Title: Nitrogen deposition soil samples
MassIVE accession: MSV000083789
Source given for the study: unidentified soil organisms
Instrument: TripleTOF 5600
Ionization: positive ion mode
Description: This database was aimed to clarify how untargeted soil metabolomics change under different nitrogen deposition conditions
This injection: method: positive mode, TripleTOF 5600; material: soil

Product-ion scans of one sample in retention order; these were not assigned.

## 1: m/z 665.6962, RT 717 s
100.1130   6%
364.3592   7%
366.3727   5%
381.3833   19%
383.3981   23%
384.3247   4%
401.3520   4%
647.6441   100%
648.6425   5%

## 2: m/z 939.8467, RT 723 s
358.3112   16%
375.3401   10%
384.3231   11%
401.3546   12%
639.5821   100%
921.8054   4%
921.8369   8%
939.8402   84%

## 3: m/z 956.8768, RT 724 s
358.3108   9%
375.3416   10%
384.3249   7%
401.3471   6%
401.3694   3%
576.5721   3%
639.5856   77%
921.8135   9%
921.8766   4%
939.8520   100%

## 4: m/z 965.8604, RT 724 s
383.3878   9%
384.3266   37%
401.3557   21%
639.5695   12%
639.6035   19%
645.6456   12%
646.6018   13%
646.6323   36%
647.6252   41%
665.5844   17%
665.6031   60%
929.8674   10%
947.9186   100%
965.8532   14%

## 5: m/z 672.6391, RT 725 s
105.0691   13%
163.0739   4%
344.3318   4%
358.3073   16%
372.3224   37%
386.3415   50%
389.3565   15%
400.3604   7%
403.3673   15%
417.3834   5%
509.4539   4%
654.5973   14%
655.6121   100%
672.6414   14%

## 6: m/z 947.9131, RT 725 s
364.3643   8%
381.3554   5%
381.3816   19%
381.4064   9%
645.6086   49%
645.6382   45%
646.6564   9%
647.6063   7%
647.6389   100%
663.6216   27%
665.5649   7%
723.5851   7%
929.8931   34%
947.9269   67%

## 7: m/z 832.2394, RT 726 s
147.0658   5%
207.0336   5%
221.0857   18%
267.0021   6%
281.0518   29%
326.9740   4%
341.0181   8%
355.0702   74%
400.9839   6%
415.0346   7%
429.0905   8%
503.1065   8%
577.1372   3%
832.2386   100%

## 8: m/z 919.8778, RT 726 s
100.1133   3%
338.3386   6%
381.3921   5%
619.5799   4%
619.6132   81%
901.8849   5%
919.8782   100%

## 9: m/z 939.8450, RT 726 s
358.3178   13%
375.3367   7%
375.3504   6%
381.3990   4%
384.3327   14%
401.3564   15%
619.6148   6%
639.5799   100%
665.5864   3%
919.8610   4%
921.8198   9%
921.8425   4%
921.8793   7%
939.8472   86%

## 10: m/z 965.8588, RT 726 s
384.3198   18%
401.3609   20%
647.6342   26%
647.6603   11%
665.5960   100%
920.8448   10%
920.8932   18%
929.8522   10%
947.8424   53%
947.9404   21%
961.8303   33%
961.8569   10%
965.8469   33%
965.8597   19%

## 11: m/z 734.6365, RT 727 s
384.3226   29%
385.3207   24%
395.1835   27%
401.3391   35%
417.3524   30%
663.5826   21%
663.6012   28%
667.6016   49%
681.5587   25%
681.6014   100%
699.6049   21%
717.6152   58%
717.6503   41%
734.6396   47%

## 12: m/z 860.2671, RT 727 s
46.0690   11%
195.0383   20%
196.0435   9%
647.6310   14%
648.6359   37%
648.6756   9%
665.6586   25%
666.6555   71%
708.6036   9%
724.5771   6%
724.5934   18%
740.5862   21%
842.5338   6%
860.2586   100%

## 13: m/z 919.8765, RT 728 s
355.3708   8%
381.3839   12%
619.6143   97%
645.6387   4%
901.8299   7%
901.8731   14%
901.9048   3%
919.8735   100%

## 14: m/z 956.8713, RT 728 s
355.3728   3%
358.3133   11%
375.3270   4%
375.3432   5%
384.3329   14%
401.3536   14%
619.6035   8%
639.5826   100%
665.5789   3%
921.8313   8%
921.8602   14%
939.8458   73%
939.8915   9%

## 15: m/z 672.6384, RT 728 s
105.0713   23%
163.0720   17%
358.3185   16%
372.3252   54%
386.3444   44%
389.3463   14%
400.3536   14%
401.3599   24%
403.3712   34%
654.6418   27%
655.5862   35%
655.6153   100%
655.6526   13%
672.6420   10%

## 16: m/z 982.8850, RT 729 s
384.3281   19%
401.3505   20%
663.6534   5%
664.5999   5%
665.5940   100%
667.6091   4%
947.8065   5%
947.8488   20%
965.8159   12%
965.8690   64%

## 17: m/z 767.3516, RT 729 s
102.1318   4%
105.0708   2%
358.3075   2%
384.3341   5%
395.1761   46%
749.5313   5%
750.5312   4%
767.3443   100%

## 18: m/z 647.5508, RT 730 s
257.1340   11%
360.3247   74%
366.3840   6%
381.3673   3%
383.3973   3%
402.3693   20%
402.3878   27%
444.4211   100%
647.5590   19%

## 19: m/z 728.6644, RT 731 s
384.3286   30%
386.3421   46%
401.3457   26%
401.3603   15%
403.3799   18%
647.6364   88%
665.5899   100%
665.6462   18%
669.6022   15%
669.6324   43%
682.6464   16%
683.6077   44%
683.6573   68%
711.6479   16%

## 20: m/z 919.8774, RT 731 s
355.3734   9%
619.6139   100%
619.6549   8%
723.6133   31%
901.8774   19%
919.8819   72%

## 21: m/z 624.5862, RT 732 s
272.2619   6%
281.2966   8%
282.2801   10%
299.3032   4%
309.3261   9%
310.3146   14%
334.3513   10%
352.3587   12%
557.2471   6%
565.5535   12%
565.5757   13%
588.5841   11%
606.5801   100%

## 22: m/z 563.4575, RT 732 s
94.0687   11%
156.0794   6%
173.0894   3%
276.2166   34%
276.2292   38%
318.2638   9%
318.2810   31%
360.3226   100%
521.3984   6%
546.2424   6%
546.2621   44%
546.2935   6%

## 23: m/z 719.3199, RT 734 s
384.3246   22%
385.3284   28%
401.3517   15%
402.3555   21%
665.6001   8%
666.5970   100%
684.6039   23%
702.6205   51%

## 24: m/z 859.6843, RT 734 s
158.1556   23%
195.0372   35%
195.0491   8%
383.4008   13%
384.3164   10%
384.3360   9%
385.3283   14%
401.3322   9%
647.6177   16%
647.6391   100%
665.6456   60%
665.6729   43%
666.5921   16%
723.5931   39%

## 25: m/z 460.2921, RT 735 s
60.0839   10%
100.1187   6%
213.0984   27%
213.1122   7%
255.1421   11%
297.1996   38%
339.2346   27%
339.2583   6%
381.2875   100%

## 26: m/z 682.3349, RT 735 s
100.1121   5%
364.3561   7%
365.3684   4%
381.3872   16%
382.3867   28%
645.6362   6%
646.6312   100%
664.6396   19%

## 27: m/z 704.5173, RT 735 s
382.3940   15%
384.3214   10%
385.3340   22%
386.3327   29%
387.3417   32%
402.3529   15%
403.3604   20%
404.3613   12%
646.6263   13%
668.6054   74%
669.6193   100%
686.6019   14%
687.6288   40%
704.5121   16%

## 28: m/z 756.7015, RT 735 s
269.2491   24%
325.3127   48%
355.3080   25%
403.3861   20%
639.5646   42%
639.5861   100%
647.6736   42%
661.6375   17%
683.6323   26%
683.6674   52%
704.5801   44%
704.6266   66%
704.6795   26%
721.6131   35%

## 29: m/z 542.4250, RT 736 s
85.1017   15%
89.0580   24%
101.0580   24%
133.0858   19%
371.2237   5%
525.3925   80%
542.4176   100%

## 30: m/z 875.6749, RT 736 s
100.1135   4%
195.0381   15%
381.3814   11%
491.1945   4%
645.5931   4%
645.6283   100%
663.6350   48%
681.6504   99%
681.7023   4%

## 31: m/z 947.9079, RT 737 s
381.3830   4%
645.6255   21%
645.6721   3%
646.6252   5%
647.6456   46%
663.6375   3%
663.6499   10%
863.5032   9%
929.8841   10%
947.9134   100%

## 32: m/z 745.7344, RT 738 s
384.3268   23%
385.3304   14%
386.3423   15%
387.3440   20%
401.3525   21%
402.3558   9%
403.3708   7%
404.3714   9%
665.5942   50%
667.6110   7%
668.6169   100%
683.6085   8%
686.6276   36%
701.6174   30%

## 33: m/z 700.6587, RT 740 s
355.3008   4%
384.3260   39%
386.3401   3%
401.3527   30%
664.5920   3%
665.5958   100%
683.6071   23%

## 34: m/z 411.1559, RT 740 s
80.0488   21%
80.9462   29%
121.0648   4%
133.0834   8%
217.0202   42%
290.2538   30%
353.1299   100%
353.1457   13%
411.1505   87%

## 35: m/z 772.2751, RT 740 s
207.0323   30%
221.0853   100%
281.0516   23%
295.1009   32%
295.1131   18%
369.1259   46%
401.3609   21%
414.3756   46%
687.6302   20%
695.6302   47%
695.6606   42%
713.6470   88%
737.6969   33%
772.2803   96%

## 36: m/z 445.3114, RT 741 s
73.0296   1%
73.0446   1%
174.9713   2%
195.0331   1%
341.0066   4%
345.1952   3%
403.3624   3%
445.3087   100%

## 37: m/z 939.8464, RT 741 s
355.3005   4%
384.3247   36%
401.3528   23%
639.5707   6%
665.5912   100%
683.6016   11%
683.6275   4%
921.8414   12%
939.8346   91%

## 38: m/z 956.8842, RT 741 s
384.3187   7%
384.3346   9%
401.3519   24%
639.5779   8%
665.5972   87%
683.6154   10%
921.8349   12%
921.8651   5%
939.8343   100%

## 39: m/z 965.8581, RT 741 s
384.3269   20%
401.3530   30%
620.6094   5%
645.6252   8%
646.6335   16%
647.6276   13%
665.6022   90%
683.6154   4%
920.9010   6%
929.8602   4%
947.8568   6%
947.8831   3%
947.9105   7%
965.8575   100%

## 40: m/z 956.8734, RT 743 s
384.3270   18%
401.3523   24%
639.5851   6%
665.5978   100%
683.6088   10%
921.8317   6%
921.8725   4%
939.8485   97%
940.8569   4%
956.8726   3%

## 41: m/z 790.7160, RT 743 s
105.0707   4%
122.0973   59%
386.3423   100%
403.3695   8%
647.6685   4%
665.5928   36%
669.5944   11%
669.6209   22%
723.6268   15%
790.7086   12%

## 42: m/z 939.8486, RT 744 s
384.3257   22%
401.3543   27%
639.5700   7%
639.5927   6%
665.5939   100%
665.6584   3%
666.5957   9%
683.5836   9%
683.6281   3%
921.8512   18%
939.8398   85%

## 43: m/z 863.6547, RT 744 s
116.9687   11%
195.0363   100%
723.5955   5%
863.6495   79%

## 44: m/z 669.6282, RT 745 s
105.0695   11%
386.3405   100%
403.3645   29%
669.6234   56%

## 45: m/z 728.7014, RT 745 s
105.0699   6%
386.3423   93%
403.3691   41%
665.6000   5%
669.6257   100%
683.6571   6%
728.7015   72%

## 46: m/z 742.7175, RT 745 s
74.0977   29%
381.3741   6%
383.3891   5%
384.3226   6%
386.3422   39%
403.3683   11%
414.3608   3%
647.6435   12%
665.5892   7%
669.6108   17%
669.6417   6%
682.6569   8%
683.6241   12%
742.7171   100%

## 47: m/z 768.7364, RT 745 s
74.0962   2%
83.0898   2%
100.1128   23%
122.0986   2%
386.3443   50%
403.3664   25%
669.6213   39%
669.6434   18%
681.6609   3%
709.6931   3%
768.7326   100%

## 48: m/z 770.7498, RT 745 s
100.1116   3%
102.1286   100%
122.0943   5%
386.3412   30%
386.3543   6%
387.3387   12%
388.3568   6%
395.1893   6%
669.5916   4%
670.6193   16%
671.6124   16%
671.6444   32%
711.6341   4%
770.7391   61%

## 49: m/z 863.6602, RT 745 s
116.9691   7%
134.9784   7%
195.0367   100%
583.2569   6%
723.5823   6%
723.6072   4%
863.6577   84%

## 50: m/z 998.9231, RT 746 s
384.3263   20%
401.3545   23%
665.6004   100%
669.6227   51%
683.6257   18%
686.6555   16%
705.5861   9%
939.7961   23%
939.8481   68%
939.9098   14%
961.8083   16%
981.8504   41%
981.9353   11%
998.9251   84%

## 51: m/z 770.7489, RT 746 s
102.1276   37%
122.0961   9%
386.3432   100%
387.3523   13%
403.3722   20%
669.6104   15%

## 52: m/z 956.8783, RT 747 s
384.3284   17%
401.3554   38%
603.5317   5%
639.5632   7%
665.5918   100%
683.5936   4%
683.6125   4%
921.7888   6%
921.8439   8%
921.8768   4%
939.8336   94%
939.8958   26%
945.8185   4%

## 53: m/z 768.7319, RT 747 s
100.1129   25%
105.0707   3%
383.3997   8%
386.3413   61%
388.3453   4%
403.3611   31%
403.3797   12%
404.3742   3%
495.4315   9%
669.5922   12%
669.6226   88%
673.6706   5%
768.7297   100%

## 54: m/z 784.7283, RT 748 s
122.0959   8%
369.2960   7%
383.4007   16%
384.3289   12%
386.3356   14%
403.3643   7%
579.5211   11%
649.6279   23%
649.6765   16%
667.6179   50%
685.6062   18%
685.6295   25%
708.6090   100%
784.7193   28%

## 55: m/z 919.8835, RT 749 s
364.3658   3%
381.3851   7%
645.6200   67%
663.6279   14%
901.8452   22%
901.9080   5%
919.8849   100%

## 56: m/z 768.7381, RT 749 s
74.0987   4%
88.1095   2%
100.1129   8%
100.1221   2%
122.0956   2%
386.3434   46%
403.3749   19%
509.4552   20%
669.6273   55%
669.6494   35%
709.6890   13%
768.7336   100%

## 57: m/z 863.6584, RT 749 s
116.9689   7%
195.0360   100%
723.5938   8%
863.6641   4%

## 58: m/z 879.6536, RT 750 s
116.9690   10%
195.0373   100%
386.3373   6%
403.3575   4%
667.5957   7%
667.6195   11%
685.5903   5%
685.6240   16%
685.6694   5%
723.5983   10%
725.6032   4%
879.6557   66%

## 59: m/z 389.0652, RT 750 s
88.9367   4%
116.9684   73%
129.0531   6%
134.9797   9%
152.9892   5%
195.0365   100%
207.0337   9%
266.9900   7%
268.0008   8%
304.2633   4%
305.2545   12%
347.3178   5%
356.0708   15%
372.1023   8%

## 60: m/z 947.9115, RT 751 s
381.3846   8%
645.5929   4%
645.6232   27%
645.6541   11%
646.6341   4%
647.6425   46%
647.6702   20%
663.6106   4%
663.6324   13%
665.6297   3%
929.8804   3%
929.9181   18%
947.9053   100%

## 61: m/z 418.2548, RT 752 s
46.0692   100%
55.0533   12%
97.0993   4%
101.0617   27%
111.0450   55%
119.0492   4%
129.0538   71%
147.0694   5%
149.0272   22%
183.1011   40%
201.1109   98%
209.1161   21%
329.1586   23%
401.2141   93%

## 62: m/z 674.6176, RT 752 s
105.0699   14%
117.0901   3%
358.3128   100%
375.3359   11%
384.3288   45%
401.3503   31%
613.4523   5%
639.5610   51%
639.5809   91%
639.6160   12%
657.4635   17%
657.5788   20%
657.6092   21%
674.6182   13%

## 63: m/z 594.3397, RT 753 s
57.0719   3%
60.0828   16%
71.0939   7%
89.0574   4%
236.2478   9%
264.2749   8%
282.2740   10%
309.3224   7%
310.3144   14%
311.3117   4%
327.3390   15%
576.5823   7%
577.4778   15%
594.3452   100%

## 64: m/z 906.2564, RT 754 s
147.0652   2%
207.0317   4%
221.0848   11%
266.9992   3%
281.0514   12%
295.1035   3%
341.0179   18%
355.0707   34%
415.0386   3%
429.0876   48%
503.1050   4%
724.5940   2%
889.2280   2%
906.2563   100%

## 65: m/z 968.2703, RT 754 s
80.0507   100%
384.3195   21%
386.3409   14%
401.3561   17%
403.3668   9%
665.5992   37%
666.6135   30%
667.6190   60%
668.5970   17%
668.6207   22%
668.6600   10%
950.8619   19%
951.8852   14%
968.2722   14%

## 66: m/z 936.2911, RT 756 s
46.0679   4%
145.0643   2%
723.5837   6%
739.5724   5%
793.3906   3%
936.2944   100%

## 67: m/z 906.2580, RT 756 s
147.0669   3%
207.0336   4%
221.0816   9%
267.0002   3%
281.0502   12%
295.1039   3%
341.0171   18%
355.0699   32%
400.9744   2%
415.0399   3%
429.0878   39%
503.1086   3%
724.6094   2%
906.2559   100%

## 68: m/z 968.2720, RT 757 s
80.0502   10%
384.3287   16%
385.3291   7%
386.3427   22%
387.3433   7%
401.3521   16%
402.3578   9%
403.3681   14%
404.3682   7%
666.6019   3%
667.6111   98%
668.6125   100%
949.8661   10%
950.8686   20%

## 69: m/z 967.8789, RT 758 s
384.3263   12%
386.3418   15%
401.3544   13%
403.3709   13%
665.5964   3%
667.6141   100%
949.8640   19%
967.8803   90%

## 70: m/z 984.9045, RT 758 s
384.3261   13%
386.3416   15%
401.3540   20%
402.3534   3%
403.3658   13%
665.5986   6%
666.5988   22%
667.6136   92%
948.8646   4%
949.8554   24%
966.8657   7%
967.8828   100%

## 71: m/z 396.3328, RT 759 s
85.0989   9%
89.0609   19%
94.0671   13%
101.0594   15%
133.0876   25%
185.1895   9%
186.1297   14%
239.1459   15%
379.2820   26%
379.3015   100%

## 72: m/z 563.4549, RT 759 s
173.0835   9%
174.0815   9%
255.1523   14%
276.2369   36%
318.2712   38%
318.2890   8%
342.3107   4%
346.1599   19%
360.3207   51%
360.3380   36%
546.2557   100%
546.2880   42%
563.4582   43%

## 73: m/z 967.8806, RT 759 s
384.3252   14%
386.3414   18%
401.3525   16%
403.3689   14%
667.6120   100%
949.8700   17%
967.8784   81%

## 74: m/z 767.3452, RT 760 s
395.1631   24%
395.2003   1%
767.3431   100%

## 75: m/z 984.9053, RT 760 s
384.3264   9%
386.3404   11%
401.3500   13%
403.3680   8%
665.6025   7%
666.6016   11%
667.6119   91%
949.8515   11%
967.8730   100%

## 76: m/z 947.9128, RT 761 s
381.3800   5%
383.3990   5%
647.6448   85%
929.8973   12%
947.9090   100%

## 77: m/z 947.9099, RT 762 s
381.3854   5%
383.4031   6%
647.6433   84%
929.9014   11%
947.9120   100%

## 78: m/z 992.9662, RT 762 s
381.3777   4%
383.4025   4%
647.6470   71%
648.6377   3%
929.9014   10%
947.8987   100%
992.9514   9%

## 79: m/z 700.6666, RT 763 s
355.3022   3%
384.3264   36%
386.3428   7%
400.3524   5%
401.3514   31%
641.5938   3%
664.5829   4%
665.5961   100%
683.6099   27%

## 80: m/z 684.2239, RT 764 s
207.0341   17%
221.0841   26%
341.0169   62%
355.0705   47%
384.3294   19%
386.3388   20%
400.9907   15%
401.3531   17%
402.3537   34%
429.0867   78%
648.6309   38%
665.5972   14%
666.5979   100%
667.6041   21%

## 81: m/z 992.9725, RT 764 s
381.3996   3%
647.6400   66%
929.8835   4%
947.8918   100%

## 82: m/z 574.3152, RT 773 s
73.0259   3%
85.1034   7%
90.0644   3%
100.1119   100%
121.0641   35%
133.0826   12%
221.0955   16%
291.2281   6%
403.2335   7%
516.2075   16%
516.2283   24%
574.3184   26%

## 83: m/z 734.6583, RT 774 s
384.3257   26%
386.3343   14%
399.3351   12%
401.3537   27%
663.5640   23%
663.6003   31%
667.5953   13%
667.6158   28%
681.5955   100%
699.5853   23%
699.6334   15%
717.3272   33%
717.6024   66%
734.6502   16%

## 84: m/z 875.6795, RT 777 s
116.9681   3%
195.0368   23%
381.3832   14%
645.6289   71%
663.5757   6%
663.6370   32%
681.6495   100%
682.6715   3%
875.6812   18%

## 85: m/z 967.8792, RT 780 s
384.3263   24%
401.3537   27%
665.5978   100%
667.6124   12%
683.6071   12%
949.8672   20%
967.8782   92%

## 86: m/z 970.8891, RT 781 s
384.3260   3%
385.3253   6%
401.3616   3%
402.3540   7%
403.3596   6%
665.6033   5%
666.5943   9%
666.6214   6%
667.6036   29%
668.6084   26%
669.6080   5%
952.8699   11%
952.9178   3%
970.8918   100%

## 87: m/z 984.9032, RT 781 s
384.3260   19%
401.3534   25%
665.5978   90%
666.5995   15%
667.6158   6%
683.6047   13%
949.8583   19%
967.8779   100%

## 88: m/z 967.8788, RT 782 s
384.3255   21%
401.3520   24%
665.5966   100%
667.6073   7%
683.6089   13%
949.8716   16%
967.8759   87%

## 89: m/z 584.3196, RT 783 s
100.1112   39%
107.0493   56%
133.0670   42%
145.0667   41%
147.0779   36%
163.0791   100%
193.0881   27%
194.1171   27%
212.0881   36%
251.1164   36%
371.2385   50%
499.1754   29%
549.2903   31%
584.3124   91%

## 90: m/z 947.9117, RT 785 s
364.3602   4%
381.3842   11%
645.6287   67%
647.6449   8%
663.6403   12%
929.8981   12%
947.9103   100%

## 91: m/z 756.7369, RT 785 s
358.2911   12%
384.3170   9%
384.3423   9%
386.3452   53%
403.3596   32%
414.3680   80%
431.3904   26%
431.4073   11%
575.2666   13%
639.5759   38%
667.6207   18%
683.6606   12%
697.6541   100%
756.7461   49%
